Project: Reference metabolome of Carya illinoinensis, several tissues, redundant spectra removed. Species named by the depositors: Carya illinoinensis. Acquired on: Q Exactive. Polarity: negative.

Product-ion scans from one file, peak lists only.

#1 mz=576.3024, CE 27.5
m/z 61.987(100)

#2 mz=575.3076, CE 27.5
m/z 61.987(100) 383.244(52) 59.013(40) 71.013(28) 101.023(26) 131.034(22) 515.286(19) 85.028(14) 161.045(12) 113.023(11) 73.028(9) 89.023(6) 384.247(6) 78.958(5) 83.012(5) 99.008(5)

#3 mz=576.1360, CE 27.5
m/z 61.987(100) 175.039(4)

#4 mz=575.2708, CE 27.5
m/z 251.165(100) 59.013(63) 89.023(40) 71.013(39) 101.023(27) 119.034(20) 125.023(19) 113.023(18) 323.098(15) 61.987(15) 315.051(14) 179.055(13) 165.018(11) 221.066(10) 161.045(9) 85.028(8) 252.168(8) 73.028(8) 495.093(7) 119.049(7) 341.108(7) 189.163(7) 143.034(5) 175.039(5) 183.102(5) 87.007(5) 99.044(5) 161.024(5) 163.040(5) 97.028(4)

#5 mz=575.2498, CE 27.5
m/z 59.012(100) 147.044(35) 161.060(34) 189.055(17) 61.987(9) 71.012(8) 73.028(6) 152.995(6) 78.958(5) 113.023(5) 101.023(5) 89.023(5)

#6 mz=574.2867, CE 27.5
m/z 61.987(100) 59.013(4)

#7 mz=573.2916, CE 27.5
m/z 59.013(100) 89.023(67) 71.013(58) 101.023(40) 131.034(38) 381.228(36) 61.987(33) 119.034(31) 513.270(25) 113.023(23) 85.028(17) 179.055(17) 161.045(15) 149.045(15) 73.028(8) 143.034(8) 191.056(7) 99.008(5) 83.013(5) 514.274(5) 87.008(4) 72.992(4) 382.231(4)

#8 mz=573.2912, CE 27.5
m/z 61.987(100) 59.012(27) 381.228(20) 71.013(18) 513.270(16) 89.023(13) 101.023(13) 131.034(10) 85.028(8) 113.023(7) 161.045(6) 73.028(5)

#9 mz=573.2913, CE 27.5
m/z 59.012(100) 89.023(80) 149.045(62) 71.012(54) 131.034(54) 191.055(45) 101.023(39) 61.987(18) 113.023(14) 85.028(13) 119.034(9) 73.028(7) 159.044(7) 99.007(7) 125.023(5) 251.077(4)

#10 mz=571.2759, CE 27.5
m/z 59.012(100) 89.023(61) 71.013(50) 61.987(42) 131.034(38) 101.023(36) 379.212(32) 119.034(27) 113.023(23) 179.055(16) 85.028(14) 161.045(11) 511.255(10) 149.045(8) 143.034(7) 87.007(7) 191.056(7) 73.028(6) 347.055(5) 380.214(5) 83.013(5) 175.039(4) 99.007(4) 72.992(4)

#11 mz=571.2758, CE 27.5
m/z 59.012(100) 89.023(67) 71.012(48) 61.987(48) 101.023(35) 131.034(33) 379.212(32) 119.034(25) 113.023(22) 179.055(13) 85.028(11) 161.045(11) 511.256(11) 87.008(9) 149.045(8) 347.055(8) 143.034(7) 73.028(7) 329.046(6) 191.054(5) 99.008(5) 509.108(5) 83.013(5) 175.039(4)

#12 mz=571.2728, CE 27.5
m/z 115.920(100) 571.273(57) 61.987(18) 99.925(9) 471.348(6) 116.928(5) 116.920(5)

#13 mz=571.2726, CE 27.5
m/z 571.273(100) 115.920(95) 116.927(43) 99.925(30) 541.262(12) 116.920(6) 523.250(5)

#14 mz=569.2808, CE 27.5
m/z 87.044(100) 59.012(15) 377.217(11) 509.259(6) 131.034(5)

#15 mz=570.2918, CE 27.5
m/z 61.987(100)

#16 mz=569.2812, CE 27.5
m/z 87.044(100) 138.019(40) 59.012(37) 377.218(34) 71.012(28) 303.033(22) 101.023(22) 481.117(19) 61.987(15) 85.028(15) 113.023(12) 161.045(12) 509.260(12) 108.021(9) 73.028(9) 421.208(9) 131.034(9) 449.145(8) 83.013(6) 125.023(6) 275.039(6) 152.010(6) 307.176(6) 109.028(5) 175.039(5) 89.023(5) 99.008(4) 304.040(4) 169.014(4)

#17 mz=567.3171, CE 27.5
m/z 59.012(100) 223.133(23) 209.118(20) 61.987(5)

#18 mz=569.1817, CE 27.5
m/z 139.039(100) 124.016(47) 411.124(30) 61.987(9) 337.088(8) 321.093(5) 412.127(4)

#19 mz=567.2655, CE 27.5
m/z 567.265(100) 59.012(98) 227.128(32) 71.012(21) 89.023(18) 101.023(17) 135.065(13) 73.028(12) 113.023(11) 85.028(8) 297.118(8) 225.149(7) 279.108(7) 549.255(7) 119.034(6) 209.118(6) 69.983(4)

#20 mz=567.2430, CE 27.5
m/z 567.244(100) 152.011(55) 108.020(50) 109.028(34) 153.019(19) 61.987(16) 315.072(7) 59.012(6) 71.012(6) 85.028(6) 87.044(5) 88.987(4) 125.023(4) 123.008(3) 101.023(3) 113.023(3) 169.013(3) 95.013(3)

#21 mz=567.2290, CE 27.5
m/z 567.229(100) 59.012(60) 269.139(22) 227.128(18) 287.150(16) 71.012(16) 75.007(14) 209.118(12) 101.023(9) 449.202(9) 135.029(9) 73.028(9) 89.023(8) 387.166(8) 207.138(6) 243.124(5) 297.083(5) 225.149(5) 83.012(5) 113.023(5) 99.044(4) 87.007(4) 72.992(3) 85.028(3) 405.175(3)

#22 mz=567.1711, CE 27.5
m/z 169.013(100) 567.171(72) 125.023(70) 107.013(31) 59.013(10) 99.008(10) 71.012(8) 123.008(7) 89.023(6) 161.023(5) 151.003(4) 170.017(4) 73.028(4)

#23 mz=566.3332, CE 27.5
m/z 61.987(100)

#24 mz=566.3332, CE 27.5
m/z 61.987(100) 59.012(7)

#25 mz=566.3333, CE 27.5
m/z 61.987(100) 59.012(10)

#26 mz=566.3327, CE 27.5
m/z 61.987(100) 59.012(5)

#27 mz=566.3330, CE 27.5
m/z 61.987(100) 59.012(5)

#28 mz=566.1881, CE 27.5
m/z 61.987(100) 59.013(8)

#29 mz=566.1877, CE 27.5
m/z 61.987(100)

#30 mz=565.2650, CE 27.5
m/z 197.081(100) 153.091(81) 116.927(77) 299.113(75) 239.092(45) 87.044(40) 59.012(33) 359.135(32) 269.103(29) 152.011(23) 108.020(22) 109.028(19) 101.023(18) 97.028(17) 135.081(17) 85.028(15) 123.044(13) 71.012(12) 181.086(12) 61.987(10) 153.019(10) 195.102(9) 73.028(9) 193.013(9) 179.070(8) 565.259(8) 99.924(7) 299.021(7) 95.049(7) 55.018(6) 175.039(6) 115.039(6) 198.084(6) 137.024(6) 165.019(5) 153.056(5)

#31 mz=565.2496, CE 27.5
m/z 59.013(100) 287.150(48) 565.250(47) 227.128(33) 403.140(20) 85.028(18) 491.213(17) 449.203(14) 71.013(14) 101.023(11) 73.028(10) 389.181(10) 166.026(9) 181.050(9) 225.149(9) 61.987(8) 269.139(7) 209.118(7) 113.023(7) 89.023(5) 207.138(5) 83.013(5) 137.024(4)

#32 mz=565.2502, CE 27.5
m/z 565.249(100) 59.013(52) 89.023(23) 71.013(21) 101.023(13) 313.114(13) 151.060(10) 119.034(9) 61.987(9) 113.023(9) 207.138(9) 209.118(7) 85.028(6) 177.018(5) 73.028(5) 403.234(5) 547.238(4) 57.033(3) 251.128(3) 125.023(3) 505.268(3) 165.127(3) 161.024(3) 179.056(3) 302.036(3) 133.050(3) 233.118(3) 87.007(2) 295.103(2) 95.013(2) 99.044(2) 169.013(2) 269.139(2) 135.044(2) 75.007(2) 83.013(2)

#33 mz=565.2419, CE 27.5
m/z 59.012(100) 61.987(85) 235.170(52) 329.066(34) 565.237(33) 69.980(21) 191.055(15) 347.055(14) 293.088(11) 373.035(10) 89.023(10) 71.013(9) 85.028(8) 391.043(8) 78.958(7) 345.044(7) 96.959(7) 125.023(7) 447.110(7) 152.010(7) 101.023(6) 149.045(6) 236.173(5) 456.059(5) 310.164(5) 276.817(4)

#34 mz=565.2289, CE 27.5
m/z 177.018(100) 565.231(72) 149.023(31) 190.026(11) 59.012(10) 61.987(10) 205.050(9) 161.023(8) 197.044(6) 71.012(5) 151.039(5) 178.022(5) 182.021(5) 93.033(5) 133.028(5) 223.060(4)

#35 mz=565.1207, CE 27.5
m/z 343.045(100) 160.016(73) 175.039(71) 328.022(62) 312.999(53) 59.012(46) 176.043(38) 161.019(32) 297.975(29) 193.050(27) 367.103(23) 134.036(20) 197.045(19) 71.012(18) 205.050(18) 132.021(15) 190.026(15) 329.028(14) 194.053(13) 61.987(13) 101.023(11) 285.004(11) 344.047(10) 177.045(9) 135.044(9) 162.021(9) 121.029(8) 89.023(8) 149.023(8) 175.003(8) 152.011(7) 75.007(7) 223.061(7) 153.055(6) 314.005(6) 85.028(6)

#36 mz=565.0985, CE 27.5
m/z 271.097(100) 152.011(37) 565.099(34) 345.040(18) 373.035(15) 59.012(13) 124.015(10) 61.987(8) 347.056(8) 547.088(7) 191.055(7) 505.354(6) 256.074(6) 272.101(6) 139.039(5) 391.046(5)

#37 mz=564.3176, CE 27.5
m/z 61.987(100) 59.012(12)

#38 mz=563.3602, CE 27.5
m/z 59.012(100) 61.987(9) 503.338(8) 341.269(8)

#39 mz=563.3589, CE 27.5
m/z 75.007(100) 59.013(8)

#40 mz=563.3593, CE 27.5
m/z 59.013(100) 503.338(80) 403.285(17) 504.342(13) 61.987(12) 457.292(6)
